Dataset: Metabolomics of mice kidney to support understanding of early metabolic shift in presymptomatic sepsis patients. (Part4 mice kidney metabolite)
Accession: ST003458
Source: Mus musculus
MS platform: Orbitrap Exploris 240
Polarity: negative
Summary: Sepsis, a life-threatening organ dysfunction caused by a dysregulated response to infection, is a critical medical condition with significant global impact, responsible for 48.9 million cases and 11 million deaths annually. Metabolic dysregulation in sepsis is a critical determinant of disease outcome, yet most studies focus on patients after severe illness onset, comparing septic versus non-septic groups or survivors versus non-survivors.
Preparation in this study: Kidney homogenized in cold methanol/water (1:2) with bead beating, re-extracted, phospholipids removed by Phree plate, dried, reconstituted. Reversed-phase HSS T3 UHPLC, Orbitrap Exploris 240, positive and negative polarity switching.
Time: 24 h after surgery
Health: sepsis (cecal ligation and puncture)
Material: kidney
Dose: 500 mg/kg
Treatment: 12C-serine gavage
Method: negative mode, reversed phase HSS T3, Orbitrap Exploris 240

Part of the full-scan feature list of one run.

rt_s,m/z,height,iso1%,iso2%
523,233.861,8.2e4,-,-
524,129.976,1.1e5,-,-
524,146.966,7.1e4,-,-
525,148.879,4.0e5,-,-
525,150.877,1.4e5,-,-
525,440.887,6.8e4,-,-
525,223.902,1.0e5,-,-
525,524.849,1.0e5,-,-
525,213.873,9.6e4,-,-
525,446.161,6.8e4,-,-
527,115.921,3.0e5,-,-
527,388.155,2.1e5,33,-
527,255.929,1.4e5,-,-
527,355.158,9.7e4,-,-
527,185.947,8.2e4,-,-
527,174.951,7.8e4,-,-
527,547.204,3.4e5,-,-
527,569.206,1.7e5,39,-
527,647.205,1.3e5,40,-
527,692.203,1.1e5,-,-
527,761.198,9.8e4,-,-
527,390.906,9.5e4,-,-
527,611.155,9.0e4,-,-
527,229.937,8.5e4,-,-
527,248.922,6.8e4,-,-
528,625.223,4.8e5,-,-
528,494.228,3.3e5,37,-
528,579.218,2.9e5,-,-
528,553.210,2.9e5,-,-
528,565.238,2.3e5,50,-
528,203.087,2.0e5,-,-
528,609.251,1.9e5,38,-
528,527.275,1.6e5,-,-
528,113.989,1.4e5,-,-
528,265.148,1.4e5,-,-
528,574.144,1.2e5,-,-
528,705.168,1.0e5,-,-
528,627.149,9.1e4,-,-
528,755.181,8.9e4,-,-
528,114.329,8.4e4,-,-
528,633.226,7.6e4,-,-
528,534.176,7.4e4,-,-
528,727.149,6.9e4,-,-
528,293.179,6.8e4,-,-
528,649.131,6.4e4,-,-
529,410.299,4.9e5,-,-
529,91.514,4.8e5,-,-
529,541.263,3.7e5,26,-
529,456.304,3.2e5,-,-
529,496.284,3.1e5,-,-
529,530.205,3.0e5,37,42
529,657.161,2.8e5,36,51
529,421.227,2.6e5,-,-
529,822.612,2.5e5,-,-
529,906.541,2.3e5,-,-
529,523.289,2.2e5,-,-
529,91.626,2.0e5,-,-
529,339.200,1.8e5,-,-
529,709.466,1.8e5,-,-
529,737.496,1.7e5,-,-
529,118.993,1.7e5,-,-
529,131.944,1.7e5,-,-
529,561.232,1.6e5,-,-
529,188.942,1.6e5,-,-
529,469.264,1.5e5,-,-
529,110.976,1.4e5,-,-
529,93.957,1.4e5,-,-
529,620.223,1.3e5,-,-
529,598.239,1.3e5,-,-
529,572.147,1.2e5,-,-
529,178.881,1.1e5,-,-
529,376.891,1.1e5,-,-
529,509.235,9.8e4,-,-
529,935.512,9.7e4,-,-
529,677.238,8.9e4,-,-
529,945.522,8.5e4,-,-
529,102.828,8.2e4,-,-
529,112.988,8.0e4,-,-
529,203.074,8.0e4,-,-
529,948.483,7.8e4,-,-
529,175.942,7.0e4,-,-
529,669.161,6.6e4,-,-
529,913.587,2.8e5,44,-
529,693.211,2.6e5,38,37
529,132.868,2.5e5,-,-
529,627.224,2.0e5,28,31
529,134.865,1.8e5,-,-
529,403.953,1.6e5,-,-
529,725.148,1.4e5,158,-
529,703.166,1.4e5,-,-
529,501.202,1.2e5,-,-
529,495.267,8.6e4,-,-
529,569.306,7.3e4,-,-
529,326.188,6.9e4,-,-
530,559.176,2.4e5,44,40
530,624.216,2.1e5,-,-
530,455.188,2.0e5,-,-
530,615.268,1.9e5,44,-
530,626.226,1.7e5,-,-
530,394.152,1.6e5,-,-
530,715.200,1.2e5,-,-
530,313.164,9.7e4,-,-
530,580.221,8.1e4,-,-
530,683.254,8.0e4,-,-
530,793.136,7.3e4,-,-
531,548.196,2.9e5,35,-
531,197.963,1.4e5,-,-
531,300.920,9.7e4,-,-
531,393.250,9.0e4,-,-
531,217.952,8.2e4,-,-
531,446.161,1.3e5,-,-
531,436.132,1.1e5,-,-
531,300.067,1.0e5,-,-
531,133.906,7.3e4,-,-
535,201.859,1.8e5,-,-
535,223.901,1.1e5,-,-
535,132.923,7.0e4,-,-
536,511.962,8.6e4,-,-
537,119.908,5.1e5,-,-
537,115.921,4.0e5,-,-
537,379.156,3.0e5,22,-
537,544.998,1.8e5,44,-
537,201.867,1.3e5,-,-
537,225.799,1.2e5,-,-
537,530.024,1.1e5,-,-
537,600.007,1.0e5,-,-
537,229.862,9.7e4,-,-
537,447.144,9.0e4,-,-
537,513.960,7.9e4,-,-
537,525.087,7.9e4,-,-
537,593.074,6.9e4,-,-
537,518.041,6.5e4,-,-
537,457.099,8.5e4,-,-
538,396.146,8.5e4,-,-
539,122.894,1.1e5,-,-
540,216.864,8.5e4,-,-
540,462.878,6.6e4,-,-
541,312.836,1.8e5,-,-
543,408.101,2.1e5,-,-
543,418.130,1.4e5,-,-
543,398.072,1.2e5,-,-
543,400.069,7.3e4,-,-
543,421.188,6.7e4,-,-
545,472.109,5.0e5,23,62
545,393.249,4.1e5,22,-
545,495.115,2.5e5,26,40
545,459.138,2.3e5,25,-
545,514.148,1.2e5,29,-
545,482.138,1.1e5,-,-
545,367.906,9.3e4,-,-
545,550.125,8.1e4,-,-
548,443.332,3.3e5,28,-
548,201.859,1.7e5,-,-
548,338.874,1.5e5,-,-
548,532.220,1.2e5,-,-
548,307.893,7.0e4,-,-
548,230.869,6.4e4,-,-
549,542.249,1.3e5,-,-
550,489.214,1.8e5,31,-
550,557.201,1.1e5,-,-
550,506.205,8.9e4,-,-
550,413.195,6.8e4,-,-
551,116.929,2.9e5,-,-
552,115.921,3.2e5,-,-
556,398.072,4.6e5,16,55
556,418.129,1.1e5,-,-
556,410.098,1.0e5,-,-
556,510.133,8.9e4,-,-
556,408.101,3.3e5,-,-
556,373.204,1.5e5,-,-
556,421.078,1.4e5,-,-
556,430.130,1.2e5,-,-
556,709.991,9.1e4,-,-
556,520.161,8.1e4,-,-
556,480.103,6.6e4,-,-
558,250.145,9.2e4,-,-
559,371.292,7.4e4,-,-
560,485.279,3.8e5,33,-
564,529.305,2.9e5,23,-
564,492.195,2.2e5,-,-
564,361.167,9.9e4,-,-
565,544.268,1.4e5,46,-
565,505.172,9.5e4,-,-
565,410.162,8.4e4,-,-
565,607.090,6.8e4,-,-
565,393.172,3.2e5,25,-
565,461.160,1.4e5,27,-
565,471.115,9.9e4,-,-
565,539.102,8.6e4,-,-
565,149.887,7.8e4,-,-
565,349.836,7.1e4,-,-
565,529.146,6.5e4,-,-
566,482.166,2.5e5,31,67
566,494.192,8.7e4,-,-
567,502.223,1.1e5,29,-
567,175.962,9.9e4,-,-
569,573.332,1.7e5,24,-
572,116.929,2.6e5,-,-
572,617.358,1.1e5,-,-
573,666.060,6.5e4,-,-
575,223.902,1.3e5,-,-
578,132.923,3.4e5,-,-
578,222.950,1.4e5,-,-
579,322.879,7.2e4,-,-
580,183.856,5.1e5,-,-
580,338.874,3.4e5,-,-
580,198.864,3.3e5,-,-
580,199.851,3.1e5,11,-
580,235.827,2.9e5,-,-
580,201.867,2.9e5,-,-
580,515.823,2.4e5,-,-
580,500.784,2.4e5,-,-
580,158.939,2.2e5,-,-
580,230.869,2.2e5,-,-
580,307.893,2.0e5,-,-
580,350.858,1.9e5,-,-
580,219.952,1.9e5,-,-
580,229.862,1.7e5,-,-
580,114.949,1.6e5,-,-
580,561.865,1.5e5,-,-
580,245.856,1.3e5,-,-
580,527.808,1.3e5,-,-
580,660.710,1.2e5,-,-
580,202.929,1.0e5,-,-
580,498.785,1.0e5,-,-
580,227.796,9.8e4,-,-
580,237.824,8.9e4,-,-
580,262.858,8.6e4,-,-
580,311.843,8.4e4,-,-
580,597.789,6.8e4,-,-
590,132.923,2.0e5,-,-
590,307.893,8.3e4,-,-
590,198.864,6.4e4,-,-
592,119.908,5.2e5,-,-
594,132.923,1.9e5,-,-
595,337.206,4.0e5,16,-
598,612.331,4.0e5,35,-
599,596.010,2.7e5,51,57
600,606.039,4.3e5,47,28
600,407.187,1.3e5,30,-
600,524.278,7.4e4,-,-
601,588.331,3.9e5,31,-
602,183.856,5.2e5,-,-
602,201.859,3.8e5,-,-
602,312.836,2.8e5,-,-
602,102.932,2.8e5,-,-
602,235.827,2.7e5,-,-
602,225.799,2.6e5,-,-
602,199.851,2.2e5,-,-
602,259.872,2.0e5,-,-
602,338.874,1.7e5,-,-
602,142.929,1.7e5,-,-
602,197.924,1.5e5,-,-
602,229.862,1.5e5,-,-
602,227.796,1.4e5,-,-
602,297.864,1.3e5,-,-
602,215.934,1.3e5,-,-
602,230.869,1.1e5,-,-
602,131.935,9.7e4,-,-
602,307.893,9.5e4,-,-
602,245.856,9.2e4,-,-
602,201.957,7.9e4,-,-
602,175.962,6.8e4,-,-
602,231.885,6.6e4,-,-
602,299.096,1.2e5,-,-
602,632.318,7.4e4,-,-
603,341.076,2.5e5,21,-
603,500.279,2.3e5,32,-
603,318.070,1.2e5,-,-
603,390.098,8.0e4,-,-
604,304.909,7.6e4,-,-
606,223.902,1.3e5,-,-
611,115.921,5.0e5,-,-
611,201.859,1.2e5,-,-
613,340.203,1.4e5,-,-
614,381.232,2.7e5,19,-
615,223.901,1.1e5,-,-
626,425.258,1.6e5,-,-
632,223.901,1.2e5,-,-
634,469.284,1.0e5,-,-
635,223.901,8.5e4,-,-
639,426.103,8.9e4,-,-
642,132.923,2.9e5,-,-
642,201.859,1.4e5,-,-
642,86.947,1.1e5,-,-
642,513.311,7.1e4,-,-
644,223.902,1.2e5,-,-
647,321.211,7.4e4,-,-
652,201.859,4.9e5,-,-
652,102.932,3.4e5,-,-
652,338.874,2.6e5,-,-
652,199.851,2.3e5,13,-
652,198.864,2.1e5,-,-
652,158.939,2.1e5,-,-
652,230.869,1.8e5,26,-
652,114.949,1.8e5,-,-
652,142.929,1.8e5,-,-
652,229.862,1.6e5,-,-
652,515.823,1.6e5,-,-
652,307.893,1.4e5,-,-
652,350.858,1.3e5,-,-
652,116.921,1.2e5,-,-
652,462.878,1.0e5,-,-
652,262.858,9.8e4,-,-
652,100.938,9.6e4,-,-
652,527.807,9.0e4,-,-
652,175.962,8.0e4,-,-
652,171.932,7.4e4,-,-
652,237.824,7.2e4,-,-
652,117.929,6.4e4,-,-
652,219.833,6.4e4,-,-
654,223.902,1.1e5,-,-
661,119.908,4.7e5,-,-
661,223.901,9.6e4,-,-
662,115.921,4.3e5,-,-
664,132.923,1.3e5,-,-
664,566.347,9.7e4,-,-
670,115.921,2.9e5,-,-
672,119.908,5.1e5,-,-
677,235.858,6.8e4,-,-
679,338.874,3.0e5,-,-
679,198.864,2.9e5,-,-
679,132.923,2.5e5,-,-
679,199.851,2.5e5,-,-
679,235.827,2.2e5,-,-
679,230.869,1.6e5,-,-
679,222.950,1.5e5,-,-
679,307.893,1.5e5,-,-
679,561.865,1.3e5,-,-
679,500.784,1.1e5,-,-
679,297.864,1.0e5,-,-
679,660.710,8.0e4,-,-
679,262.859,7.1e4,-,-
681,223.901,1.1e5,-,-
683,114.949,4.0e5,-,-
683,198.864,3.4e5,-,-
683,230.869,3.3e5,-,-
683,202.929,3.0e5,-,-
683,142.929,2.9e5,-,-
683,199.851,2.7e5,-,-
683,219.952,2.1e5,-,-
683,307.893,1.8e5,-,-
683,116.921,1.6e5,-,-
683,136.892,1.4e5,-,-
683,117.929,1.4e5,-,-
683,350.858,1.1e5,-,-
683,175.962,9.7e4,-,-
691,201.859,1.5e5,-,-
693,223.902,1.2e5,-,-
695,304.909,6.8e4,-,-
696,223.902,1.2e5,-,-
703,223.901,1.3e5,-,-
704,132.923,5.1e5,-,-
704,201.859,2.2e5,-,-
704,158.939,2.2e5,-,-
704,500.784,1.4e5,-,-
704,202.929,1.4e5,-,-
704,114.949,1.4e5,-,-
704,116.921,1.1e5,-,-
704,198.864,9.5e4,-,-
704,102.938,8.4e4,-,-
704,100.938,8.3e4,-,-
704,307.893,7.7e4,-,-
704,676.797,7.3e4,-,-
704,104.929,6.9e4,-,-
704,223.951,6.4e4,-,-
704,680.058,1.2e5,58,-
705,670.029,8.6e4,-,-
712,223.902,1.2e5,-,-
722,223.902,1.2e5,-,-
723,356.129,1.1e5,-,-
730,175.962,6.8e4,-,-
737,201.859,1.9e5,-,-
737,132.923,1.7e5,-,-
739,223.901,1.1e5,-,-
741,132.923,1.4e5,-,-
744,223.902,1.2e5,-,-
744,464.164,1.1e5,-,-
745,474.192,9.0e4,-,-
745,454.134,6.8e4,-,-
753,132.923,2.2e5,-,-
762,119.908,3.6e5,-,-
763,223.902,1.3e5,-,-
771,114.918,1.4e5,-,-
771,175.962,7.5e4,-,-
773,338.874,2.0e5,-,-
773,307.893,1.2e5,-,-
773,223.902,1.2e5,-,-
773,500.784,9.0e4,-,-
775,201.859,4.2e5,-,-
775,199.851,2.1e5,-,-
775,198.864,2.0e5,-,-
775,222.950,1.4e5,-,-
775,561.865,1.2e5,-,-
775,230.869,1.2e5,-,-
775,202.858,1.1e5,-,-
775,245.856,1.1e5,-,-
775,262.858,6.9e4,-,-
777,223.901,1.1e5,-,-
779,132.923,4.7e5,-,-
